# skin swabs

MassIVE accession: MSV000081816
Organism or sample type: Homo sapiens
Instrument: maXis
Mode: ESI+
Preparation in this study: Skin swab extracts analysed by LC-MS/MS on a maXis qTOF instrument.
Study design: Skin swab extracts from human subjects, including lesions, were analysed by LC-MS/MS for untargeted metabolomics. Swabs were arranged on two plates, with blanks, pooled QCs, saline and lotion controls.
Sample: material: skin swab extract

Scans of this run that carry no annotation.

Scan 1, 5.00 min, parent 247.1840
'81.0695': 6; '95.0851': 6; '103.0754': 13; '139.0768': 7; '155.1413': 100; '156.1438': 6; '173.1539': 7; '201.1696': 4; '222.0710': 4; '229.1775': 40; '230.1801': 13

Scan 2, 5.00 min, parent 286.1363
'135.0453': 14; '155.1393': 11; '201.0489': 100; '202.0583': 22; '226.2188': 13; '251.1735': 5; '252.1657': 11; '267.1243': 13; '268.8948': 2; '269.1726': 9; '269.2741': 3; '270.1759': 12; '271.7204': 3

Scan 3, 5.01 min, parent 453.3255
'121.1015': 18; '187.1480': 52; '189.1626': 36; '191.1819': 14; '201.1599': 40; '215.1794': 18; '219.1742': 55; '220.1782': 32; '233.1908': 14; '235.1688': 62; '241.1905': 19; '247.1716': 15; '261.1844': 29; '267.2147': 20; '407.3301': 100; '408.3401': 15; '409.3406': 15; '435.3219': 27

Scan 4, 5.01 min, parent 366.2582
'130.0480': 11; '147.1142': 23; '169.1006': 14; '170.0806': 9; '177.1290': 7; '193.0858': 11; '233.8986': 12; '236.1495': 7; '262.2200': 10; '264.1634': 9; '302.2546': 8; '308.0981': 7; '315.1980': 6; '348.2545': 48; '349.2498': 13; '357.9829': 10; '364.2084': 10; '366.2628': 100

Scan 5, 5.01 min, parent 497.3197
'89.0589': 69; '131.1076': 43; '171.1366': 100; '172.1446': 68; '176.1356': 35; '177.1152': 56; '182.0877': 45; '193.0449': 36; '193.0860': 49; '205.1519': 42; '214.0712': 37; '227.1597': 40; '284.6940': 33; '344.1666': 36; '350.6786': 35; '406.3162': 35; '459.3553': 33; '494.4009': 61

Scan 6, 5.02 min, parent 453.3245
'123.1163': 19; '159.1169': 15; '161.1308': 17; '175.1451': 22; '187.1481': 37; '189.1641': 40; '191.1363': 15; '201.1634': 30; '202.1652': 39; '215.1758': 17; '219.1757': 75; '233.1903': 24; '235.1692': 26; '255.2087': 16; '407.3284': 100; '408.3299': 15; '409.3437': 24; '435.3296': 20

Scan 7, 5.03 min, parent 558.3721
'103.0739': 8; '117.0895': 7; '133.0927': 7; '171.1371': 100; '172.1565': 7; '176.0748': 8; '177.1140': 15; '233.1611': 7; '247.1315': 7; '266.1743': 6; '354.2173': 11; '476.3247': 7; '541.2923': 6; '541.3560': 24; '541.4094': 7; '544.4077': 7; '552.7663': 8; '555.3206': 7

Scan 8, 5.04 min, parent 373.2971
'148.0941': 1; '226.2161': 100; '227.2164': 11; '299.2695': 1

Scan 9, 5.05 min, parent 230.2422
'130.9666': 30; '155.1062': 47; '167.1382': 34; '181.0187': 28; '187.1014': 52; '212.2375': 100; '213.2290': 28; '214.2449': 44; '228.2699': 35

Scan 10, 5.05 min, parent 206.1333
'121.0758': 18; '152.1041': 5; '170.1149': 23; '188.1276': 100

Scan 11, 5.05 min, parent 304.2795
'88.0767': 3; '122.0779': 6; '174.1369': 3; '177.0558': 3; '184.1269': 2; '231.2126': 2; '241.2345': 2; '248.1775': 3; '256.2606': 15; '257.2806': 3; '261.1816': 4; '273.1582': 4; '287.1660': 4; '287.2822': 3; '304.2841': 100

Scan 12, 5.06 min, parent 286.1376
'83.0848': 11; '93.0692': 16; '142.1333': 10; '143.0898': 18; '157.0988': 10; '167.8150': 2; '170.1027': 11; '173.0569': 9; '185.0844': 11; '200.1545': 10; '201.0540': 100; '210.9961': 14; '225.1745': 10; '226.2156': 7; '268.1580': 4; '268.2631': 15; '269.1231': 10; '269.1916': 13

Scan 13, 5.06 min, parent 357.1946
'102.0585': 65; '121.1081': 48; '127.1041': 54; '129.0573': 55; '190.0049': 72; '217.2027': 50; '226.2129': 79; '237.1267': 93; '238.1630': 55; '257.1909': 69; '264.0200': 55; '316.0405': 57; '326.0528': 100; '337.1974': 76; '339.2061': 58; '341.0625': 73; '355.1833': 93; '355.2466': 64

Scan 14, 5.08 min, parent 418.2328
'93.0716': 5; '129.0539': 16; '183.1008': 13; '189.0921': 8; '201.1153': 26; '227.1566': 5; '316.2423': 5; '329.1595': 12; '330.1605': 6; '357.1975': 10; '383.2415': 9; '383.2901': 6; '399.2865': 11; '401.2158': 100; '402.2235': 36; '403.2120': 6; '416.2411': 10; '416.3413': 7

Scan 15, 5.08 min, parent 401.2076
'97.0626': 23; '101.0596': 27; '111.0442': 22; '129.0573': 54; '171.1391': 46; '183.1028': 36; '201.1148': 100; '202.1162': 85; '226.2156': 22; '270.2366': 38; '285.1724': 20; '321.2610': 29; '339.2009': 17; '381.3092': 24; '382.2926': 19; '383.2013': 39; '399.3009': 20; '401.2130': 88

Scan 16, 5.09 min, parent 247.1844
'75.0428': 2; '81.0707': 3; '85.1000': 2; '95.0858': 8; '137.1318': 5; '138.1311': 3; '155.1430': 100; '156.1469': 7; '165.0901': 1; '173.1530': 10; '203.1459': 1; '204.1767': 1; '228.9794': 1; '229.1795': 95; '230.1833': 13; '247.1874': 6

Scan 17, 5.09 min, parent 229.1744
'81.0260': 53; '85.1005': 68; '95.0857': 69; '155.1439': 100; '173.1510': 34; '174.1544': 99; '194.1536': 79

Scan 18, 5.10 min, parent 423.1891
'87.0815': 27; '116.0736': 42; '155.0923': 30; '171.1124': 23; '171.1356': 47; '173.1119': 20; '199.1205': 18; '209.1307': 40; '224.1210': 33; '262.2277': 27; '270.8448': 22; '289.1913': 21; '343.2472': 100; '344.2523': 48; '345.2737': 21; '386.2519': 23; '421.2508': 27; '421.2740': 23

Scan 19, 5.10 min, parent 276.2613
'89.0601': 18; '91.0536': 56; '93.0718': 14; '148.9855': 9; '184.2041': 100; '185.2091': 10; '268.1754': 4; '274.2781': 12

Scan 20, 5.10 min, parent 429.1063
'136.9193': 30; '163.1449': 23; '181.0799': 27; '193.0441': 24; '254.2477': 44; '258.1688': 26; '261.1455': 37; '297.0383': 40; '305.1121': 31; '341.0624': 87; '341.1276': 79; '341.3807': 21; '343.1263': 43; '359.0914': 20; '364.1476': 42; '364.2676': 23; '385.0899': 100; '413.2617': 27

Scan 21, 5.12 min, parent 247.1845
'124.0867': 22; '155.1409': 19; '155.1684': 12; '156.0411': 6; '156.1891': 7; '229.1847': 100; '230.1848': 11; '230.9807': 5; '247.1865': 14

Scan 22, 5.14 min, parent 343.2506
'121.0902': 3; '127.0865': 6; '128.0701': 18; '128.0890': 4; '143.0838': 3; '145.0944': 14; '156.1171': 4; '208.0996': 4; '224.1799': 3; '226.2151': 54; '240.2320': 4; '252.2396': 3; '275.1394': 3; '310.1628': 6; '325.1743': 3; '325.2498': 100; '325.3558': 4; '326.2513': 20

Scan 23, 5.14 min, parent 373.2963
'115.0789': 14; '161.1407': 15; '162.1337': 15; '190.1255': 17; '203.0965': 20; '213.1661': 10; '226.2137': 28; '241.1851': 12; '251.1968': 20; '254.2477': 100; '254.2900': 12; '255.2509': 57; '292.2547': 14; '293.1299': 6; '311.1989': 15; '333.2860': 2; '336.2905': 16; '354.2331': 12

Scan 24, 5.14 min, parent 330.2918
'113.9612': 21; '121.0992': 18; '129.0968': 20; '148.0004': 9; '153.1047': 21; '158.1178': 5; '213.1898': 18; '214.1711': 24; '231.1761': 9; '242.0419': 30; '267.1681': 17; '292.2610': 16; '294.2777': 53; '295.2350': 21; '295.2839': 100; '301.2209': 40; '309.7309': 40; '312.2579': 39

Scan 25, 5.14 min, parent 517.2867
'93.0676': 97; '159.1163': 91; '176.1304': 83; '228.1202': 94; '255.1579': 100; '262.9918': 98; '285.7096': 81; '303.1721': 80; '305.1597': 76; '310.1877': 83; '311.1173': 99; '313.1328': 70; '329.2176': 91; '358.2014': 77; '401.2038': 82; '430.1218': 69; '484.0995': 82; '501.3084': 70

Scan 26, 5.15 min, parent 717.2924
'147.0999': 54; '174.0925': 59; '193.0476': 93; '217.1113': 100; '237.0850': 92; '248.9377': 53; '306.1484': 60; '325.1354': 62; '338.8568': 80; '383.2710': 60; '421.1868': 72; '433.2100': 77; '517.2670': 60; '589.7542': 56; '653.7964': 60; '660.7927': 67; '689.2972': 56; '712.7819': 64

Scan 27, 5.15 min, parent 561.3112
'147.1028': 100; '185.1135': 50; '187.1136': 48; '228.1192': 71; '232.1497': 47; '259.1348': 48; '295.0449': 52; '302.8915': 62; '313.2153': 46; '331.1775': 48; '365.2426': 62; '383.2114': 45; '390.2487': 59; '443.2665': 51; '464.3486': 63; '469.7251': 47; '481.2546': 51; '559.4521': 44

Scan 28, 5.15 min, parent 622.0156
'133.0860': 100; '134.0960': 50; '159.1103': 47; '177.1130': 56; '206.0379': 46; '229.9957': 44; '237.0745': 71; '245.1334': 46; '248.9152': 64; '255.2030': 44; '274.9386': 94; '293.1994': 59; '336.1900': 54; '343.1633': 44; '540.0162': 93; '619.3983': 45; '620.3119': 70; '620.3921': 73

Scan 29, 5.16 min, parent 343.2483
'109.0622': 10; '127.0857': 54; '128.0693': 28; '129.0536': 10; '147.1007': 11; '156.9903': 10; '163.0757': 11; '163.1455': 16; '226.2135': 40; '227.2188': 14; '231.9955': 9; '251.2566': 9; '252.2365': 9; '284.2712': 7; '284.3001': 8; '325.2522': 100; '326.2509': 25; '341.2080': 8

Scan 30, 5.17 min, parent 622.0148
'89.0579': 100; '125.0956': 50; '133.0852': 64; '175.0974': 70; '178.1144': 48; '207.9475': 42; '290.9447': 45; '325.1436': 62; '415.1734': 48; '494.0087': 42; '509.7566': 56; '530.2519': 47; '532.6708': 46; '540.0151': 98; '569.3071': 56; '609.2505': 50; '618.3803': 44; '619.4174': 56

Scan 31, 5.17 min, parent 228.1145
'139.1096': 100; '194.1606': 82

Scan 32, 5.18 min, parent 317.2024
'131.0855': 23; '143.0839': 13; '173.1324': 38; '189.0283': 12; '201.1253': 9; '201.1624': 18; '215.1428': 14; '229.1580': 11; '243.1381': 18; '243.2083': 10; '253.1985': 11; '256.1810': 17; '271.2036': 100; '272.2103': 20; '289.2164': 12; '290.2145': 9; '299.1021': 11; '299.2019': 42

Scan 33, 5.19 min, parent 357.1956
'161.0514': 39; '171.0976': 15; '189.8126': 20; '203.1865': 27; '254.2483': 32; '295.2396': 31; '305.1615': 47; '318.2076': 20; '321.2400': 30; '338.1923': 26; '338.2506': 49; '339.1913': 100; '339.6975': 9; '340.1987': 71; '355.2341': 25

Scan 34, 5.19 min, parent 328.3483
'101.9465': 46; '109.0765': 47; '117.0995': 50; '127.0876': 70; '128.0889': 39; '129.0629': 62; '145.1022': 100; '181.1202': 36; '203.1216': 41; '226.2118': 42; '227.1883': 50; '248.1505': 39; '249.1493': 39; '252.3026': 37; '285.1824': 67; '294.2206': 54; '299.2596': 93; '326.3385': 67

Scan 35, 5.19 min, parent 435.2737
'97.1009': 25; '119.0844': 30; '121.0372': 44; '131.1005': 32; '172.1080': 23; '194.9897': 32; '197.1409': 27; '227.2231': 28; '228.1190': 23; '230.2510': 30; '235.9332': 24; '252.9696': 20; '283.1390': 28; '307.0858': 25; '395.2412': 26; '417.2699': 100; '418.2846': 36; '432.6833': 25

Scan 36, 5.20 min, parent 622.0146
'87.0447': 40; '89.0574': 63; '161.1050': 36; '161.1370': 39; '193.0549': 50; '206.1368': 38; '222.1462': 38; '263.1453': 36; '268.2654': 48; '269.9446': 46; '288.9353': 63; '311.9500': 42; '325.1415': 100; '369.1705': 44; '385.0908': 37; '429.1130': 55; '480.0724': 46; '620.4039': 39

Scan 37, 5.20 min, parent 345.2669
'95.0852': 14; '107.0834': 13; '133.0910': 13; '139.1064': 12; '170.1137': 11; '181.1622': 15; '188.1305': 37; '189.0804': 14; '205.0830': 16; '209.0653': 13; '226.2159': 100; '226.2597': 15; '227.2214': 15; '240.2338': 18; '254.2446': 15; '321.1726': 18; '329.2056': 11; '343.2538': 11

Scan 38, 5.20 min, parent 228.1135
'97.9945': 28; '111.0867': 25; '135.1176': 10; '153.1320': 33; '167.1112': 22; '210.1633': 15; '212.1729': 4; '228.1163': 100

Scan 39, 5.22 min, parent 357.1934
'120.9272': 50; '159.0944': 43; '169.1561': 56; '188.1279': 41; '200.1546': 62; '313.1711': 37; '320.2421': 100; '323.2375': 43; '332.3012': 63; '338.2433': 38; '339.1904': 31; '339.2495': 36; '341.1910': 46; '355.1733': 44; '355.2363': 37; '355.2647': 50

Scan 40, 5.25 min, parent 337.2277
'93.0702': 35; '95.0808': 39; '110.0573': 30; '110.1058': 32; '149.0602': 25; '199.1273': 28; '214.1606': 33; '239.2005': 24; '255.2146': 42; '273.2238': 42; '291.2242': 31; '301.2110': 35; '317.2056': 33; '318.2101': 27; '320.2426': 26; '320.2964': 24; '335.2260': 34; '337.2321': 100

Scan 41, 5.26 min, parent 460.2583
'107.0853': 12; '119.0852': 85; '135.0817': 23; '183.1755': 7; '191.9233': 7; '207.1004': 6; '218.9702': 9; '238.9553': 11; '277.2212': 8; '281.1385': 16; '282.1405': 8; '395.0990': 7; '399.2381': 8; '405.0852': 6; '412.1490': 10; '415.2097': 100; '416.2136': 18; '458.3713': 9

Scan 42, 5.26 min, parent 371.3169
'85.0259': 3; '112.0809': 3; '173.1351': 3; '211.2099': 3; '251.2061': 3; '253.2224': 5; '268.2635': 100; '269.2684': 11; '269.3347': 2; '280.1236': 2; '283.1639': 2; '294.2128': 3; '311.1647': 3; '316.2039': 2; '335.2613': 2; '337.8853': 2; '356.2010': 2; '369.1077': 2

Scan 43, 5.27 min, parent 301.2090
'91.0540': 26; '105.0678': 29; '109.1001': 39; '121.1037': 25; '122.0946': 19; '134.1068': 18; '135.1211': 25; '147.1184': 30; '151.0603': 23; '185.0995': 17; '193.1249': 35; '215.1802': 20; '217.1192': 18; '255.2111': 100; '256.2135': 32; '259.0667': 24; '268.2650': 22; '299.3039': 93

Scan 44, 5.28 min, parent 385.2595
'126.0786': 5; '133.1000': 4; '157.0966': 5; '175.1084': 16; '185.0909': 100; '185.1307': 3; '186.0929': 4; '187.0975': 4; '195.1149': 6; '203.1027': 40; '204.1107': 4; '211.0990': 6; '214.0947': 3; '239.1474': 2; '325.1416': 6; '341.0630': 3; '351.2325': 2; '359.2189': 3

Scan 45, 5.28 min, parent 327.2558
'117.1032': 5; '121.1045': 2; '127.0873': 13; '142.9374': 4; '145.0942': 5; '187.0863': 3; '203.1859': 3; '217.1895': 3; '226.2134': 8; '246.2419': 3; '270.2491': 4; '271.2449': 2; '302.6850': 3; '309.2159': 3; '309.2562': 100; '310.2560': 38; '325.1410': 3; '325.2673': 3

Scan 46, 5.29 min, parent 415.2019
'95.0832': 27; '119.0855': 100; '127.0386': 29; '135.0799': 53; '136.0859': 25; '176.1002': 31; '193.9222': 43; '211.9248': 48; '219.2147': 31; '223.1127': 41; '234.8598': 32; '235.1181': 26; '293.1367': 24; '295.1095': 23; '335.3068': 33; '372.7025': 37; '380.3327': 39; '394.1397': 31

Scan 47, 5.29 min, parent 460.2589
'92.0601': 26; '117.9608': 30; '120.0953': 28; '135.0807': 38; '191.1231': 30; '193.9160': 30; '213.9320': 30; '270.2437': 100; '281.1426': 25; '317.6913': 26; '379.2644': 26; '379.3054': 32; '394.1446': 55; '409.2377': 25; '414.1450': 52; '415.2284': 28; '417.1605': 26; '441.3350': 34

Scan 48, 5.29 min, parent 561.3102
'80.0547': 54; '89.0583': 39; '133.0841': 38; '157.0814': 36; '159.1565': 42; '177.1142': 100; '191.1347': 40; '219.0921': 34; '221.1365': 61; '228.1149': 72; '254.2175': 37; '283.1460': 41; '283.1675': 59; '302.0755': 49; '309.1836': 38; '325.1255': 41; '451.5218': 41; '515.2026': 48

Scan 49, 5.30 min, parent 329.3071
'105.0684': 1; '153.0891': 1; '159.1162': 2; '161.1446': 1; '181.0151': 1; '195.1487': 3; '209.1528': 1; '211.2087': 1; '215.1829': 1; '268.2628': 100; '269.2652': 11; '270.2658': 2; '277.2149': 3; '295.2293': 3; '309.2517': 4; '310.2496': 4; '327.2556': 2; '327.3285': 2

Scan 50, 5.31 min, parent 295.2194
'91.0565': 27; '99.0777': 20; '121.1093': 17; '135.0854': 17; '139.1129': 49; '149.1310': 19; '161.1334': 23; '165.1223': 18; '169.1010': 23; '187.1497': 19; '189.1122': 17; '195.1403': 22; '207.1376': 26; '225.1530': 19; '231.2070': 19; '265.0219': 14; '277.2169': 100; '278.2132': 19

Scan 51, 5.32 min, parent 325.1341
'124.1158': 43; '135.1176': 51; '153.0634': 50; '157.1204': 100; '161.1320': 83; '202.1691': 83; '229.2081': 85; '229.2473': 14; '233.1689': 76; '263.1989': 54; '266.1482': 53; '268.2662': 55; '281.1508': 67; '285.2861': 56; '306.2104': 32; '309.2302': 40; '323.1790': 70

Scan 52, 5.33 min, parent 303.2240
'101.0586': 33; '107.0803': 32; '109.0982': 38; '119.0826': 38; '123.1140': 100; '124.1160': 47; '126.1381': 34; '173.1304': 62; '193.1233': 56; '201.1656': 74; '202.1927': 47; '227.1416': 41; '257.2389': 58; '259.2057': 43; '259.2410': 38; '301.1680': 39; '301.1963': 44; '301.2273': 32

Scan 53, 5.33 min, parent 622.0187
'87.0654': 35; '89.0584': 83; '133.0853': 32; '177.1126': 36; '193.0523': 41; '229.9247': 33; '280.0712': 28; '287.9425': 41; '325.1429': 100; '326.1400': 61; '349.1788': 29; '388.3453': 28; '413.9765': 46; '455.9871': 49; '478.0001': 48; '495.8158': 26; '540.0051': 53; '558.0149': 30

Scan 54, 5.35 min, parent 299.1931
'135.1125': 9; '155.0877': 9; '159.1076': 7; '160.1221': 10; '168.0942': 6; '169.1069': 7; '171.1163': 9; '173.1352': 15; '193.1277': 6; '197.1327': 11; '207.1711': 6; '211.1477': 32; '222.1331': 6; '239.1495': 6; '253.1950': 100; '254.1970': 28; '281.1955': 18; '281.2332': 8

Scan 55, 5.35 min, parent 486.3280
'121.0978': 21; '173.0742': 36; '175.1762': 27; '199.0991': 38; '205.1541': 23; '244.2267': 100; '274.1444': 21; '325.1418': 20; '329.1868': 21; '349.1875': 21; '373.1631': 26; '383.3046': 24; '387.0949': 22; '391.3036': 21; '433.2043': 24; '468.3093': 20; '470.3169': 28; '484.2968': 26

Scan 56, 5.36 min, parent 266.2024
'194.0771': 100

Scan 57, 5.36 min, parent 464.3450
'217.0907': 19; '220.1585': 18; '252.9356': 20; '270.2485': 70; '314.2695': 100; '315.2721': 16; '317.7012': 17; '329.0995': 25; '358.2977': 95; '359.3024': 19; '381.1447': 17; '401.2136': 17; '402.3188': 18; '416.1407': 19; '446.3492': 64; '446.4261': 26; '447.3617': 20; '448.3481': 17

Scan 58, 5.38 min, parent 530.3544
'80.0536': 76; '89.0591': 89; '97.1048': 56; '133.0857': 90; '173.0854': 66; '194.0651': 64; '217.1080': 93; '221.1087': 60; '358.3000': 100; '403.2861': 54; '409.2556': 55; '447.3229': 53; '452.3365': 60; '471.2996': 68; '521.3314': 58; '525.2384': 58; '527.3190': 75; '528.7956': 60

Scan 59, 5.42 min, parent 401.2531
'80.0476': 17; '81.0580': 19; '140.0957': 21; '157.0994': 24; '175.1072': 24; '202.0903': 19; '203.1045': 19; '219.1010': 100; '227.2008': 30; '265.9707': 17; '311.2727': 22; '337.1343': 56; '355.1461': 50; '360.1460': 21; '378.1626': 39; '396.1667': 35; '398.2922': 20; '399.2963': 48

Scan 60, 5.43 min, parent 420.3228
'80.0549': 11; '103.0840': 6; '113.9656': 6; '183.1107': 8; '195.9529': 7; '226.2163': 100; '227.2203': 26; '229.1783': 7; '238.1684': 7; '297.0424': 5; '339.2218': 6; '339.2479': 7; '340.2557': 6; '355.2607': 6; '396.1433': 6; '400.1670': 6; '402.1264': 7; '414.1433': 5
